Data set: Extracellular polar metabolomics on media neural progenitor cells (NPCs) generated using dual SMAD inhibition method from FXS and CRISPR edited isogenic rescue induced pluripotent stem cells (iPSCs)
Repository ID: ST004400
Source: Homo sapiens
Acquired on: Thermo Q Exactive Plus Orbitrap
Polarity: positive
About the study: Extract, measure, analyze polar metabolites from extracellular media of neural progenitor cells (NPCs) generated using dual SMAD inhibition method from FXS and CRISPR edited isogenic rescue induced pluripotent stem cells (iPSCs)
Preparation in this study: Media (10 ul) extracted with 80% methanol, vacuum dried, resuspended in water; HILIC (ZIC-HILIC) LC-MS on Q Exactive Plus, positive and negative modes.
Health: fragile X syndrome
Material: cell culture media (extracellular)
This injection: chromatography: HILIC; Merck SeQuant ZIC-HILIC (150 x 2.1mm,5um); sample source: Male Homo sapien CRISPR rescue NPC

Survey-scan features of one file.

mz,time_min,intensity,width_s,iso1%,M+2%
122.077,15.52,4.6e4,12,-,-
100.040,15.52,4.6e4,82,-,-
127.050,15.52,4.3e4,109,-,-
174.149,15.52,3.5e4,12,-,-
157.028,15.54,3.9e4,19,-,-
160.116,15.54,3.8e4,26,-,-
176.139,15.54,3.7e4,14,-,-
122.060,15.54,3.7e4,6,-,-
340.267,15.54,3.0e4,6,-,-
153.091,15.56,4.3e4,14,-,-
90.080,15.56,4.0e4,14,-,-
173.201,15.56,3.3e4,14,-,-
120.066,15.59,5.1e4,46,-,-
120.024,15.59,4.5e4,33,-,-
147.055,15.59,3.3e4,35,-,-
218.984,15.59,3.0e4,10,-,-
233.914,15.61,6.0e4,54,-,-
399.013,15.61,4.4e4,61,-,-
370.981,15.61,4.0e4,46,-,-
105.106,15.64,6.5e4,22,-,-
202.921,15.64,3.9e4,41,-,-
400.244,15.64,3.2e4,12,-,-
178.086,15.64,2.7e4,9,-,-
149.096,15.66,3.3e4,22,-,-
88.079,15.69,9.2e4,43,-,-
123.060,15.69,5.4e4,12,-,-
185.128,15.69,4.7e4,69,-,-
200.092,15.69,4.2e4,14,-,-
178.072,15.71,4.8e4,14,-,-
194.129,15.71,4.3e4,30,-,-
150.055,15.71,3.7e4,17,-,-
188.129,15.71,3.1e4,10,-,-
140.021,15.71,3.0e4,6,-,-
148.087,15.73,4.5e4,12,-,-
105.045,15.73,4.3e4,26,-,-
142.134,15.73,3.9e4,42,-,-
167.106,15.73,3.8e4,13,-,-
158.117,15.76,4.6e4,29,-,-
240.142,15.76,4.0e4,28,-,-
197.128,15.78,3.6e4,23,-,-
91.055,15.81,1.1e5,75,-,-
235.913,15.81,5.7e4,55,-,-
178.134,15.81,3.9e4,10,-,-
221.074,15.81,3.8e4,12,-,-
163.144,15.81,3.6e4,42,-,-
177.095,15.81,3.4e4,12,-,-
71.061,15.83,5.7e4,25,-,-
160.116,15.83,3.9e4,12,-,-
174.076,15.83,3.2e4,12,-,-
123.060,15.85,5.8e4,9,-,-
147.983,15.85,5.7e4,35,-,-
107.070,15.85,4.0e4,33,-,-
142.142,15.85,3.7e4,32,-,-
209.092,15.88,4.0e4,7,-,-
154.122,15.88,3.7e4,17,-,-
114.105,15.88,2.8e4,9,-,-
400.244,15.90,3.9e4,13,-,-
316.950,15.90,3.2e4,30,-,-
453.902,15.93,4.5e4,81,-,-
248.196,15.93,3.9e4,46,-,-
148.144,15.93,3.8e4,29,-,-
134.071,15.93,3.2e4,23,-,-
277.061,15.95,4.4e4,14,-,-
208.133,15.95,4.4e4,32,-,-
112.039,15.95,4.0e4,84,-,-
175.090,15.95,3.9e4,26,-,-
142.948,15.95,3.1e4,17,-,-
146.137,15.95,3.0e4,13,-,-
97.029,15.97,3.7e4,14,-,-
163.075,15.97,3.5e4,22,-,-
153.091,15.97,3.0e4,13,-,-
186.112,16.00,3.2e4,25,-,-
126.102,16.05,3.1e5,12,-,-
148.087,16.05,3.4e4,10,-,-
206.025,16.07,5.2e4,20,-,-
149.096,16.07,4.6e4,16,-,-
171.076,16.07,4.5e4,35,-,-
210.133,16.07,4.5e4,25,-,-
118.082,16.10,8.6e4,39,-,-
113.103,16.10,3.9e4,29,-,-
192.098,16.10,3.1e4,12,-,-
234.185,16.10,3.1e4,7,-,-
130.123,16.14,4.5e4,14,-,-
195.134,16.14,3.7e4,14,-,-
195.088,16.14,3.6e4,14,-,-
81.070,16.14,3.6e4,27,-,-
133.133,16.14,3.4e4,7,-,-
140.021,16.14,3.4e4,14,-,-
107.107,16.14,3.1e4,12,-,-
215.157,16.17,4.5e4,19,-,-
177.095,16.17,3.4e4,22,-,-
123.079,16.17,3.3e4,9,-,-
157.028,16.17,2.9e4,7,-,-
123.059,16.19,1.1e5,14,-,-
399.013,16.19,3.7e4,20,-,-
203.006,16.22,3.4e4,19,-,-
153.091,16.22,3.3e4,14,-,-
134.071,16.22,3.2e4,10,-,-
145.170,16.22,3.0e4,13,-,-
250.051,16.24,4.4e4,10,-,-
375.997,16.26,2.9e4,17,-,-
150.055,16.29,4.5e4,12,-,-
147.065,16.31,3.6e4,13,-,-
118.083,16.34,6.6e4,7,-,-
316.189,16.38,3.4e4,12,-,-
201.159,16.41,4.0e4,23,-,-
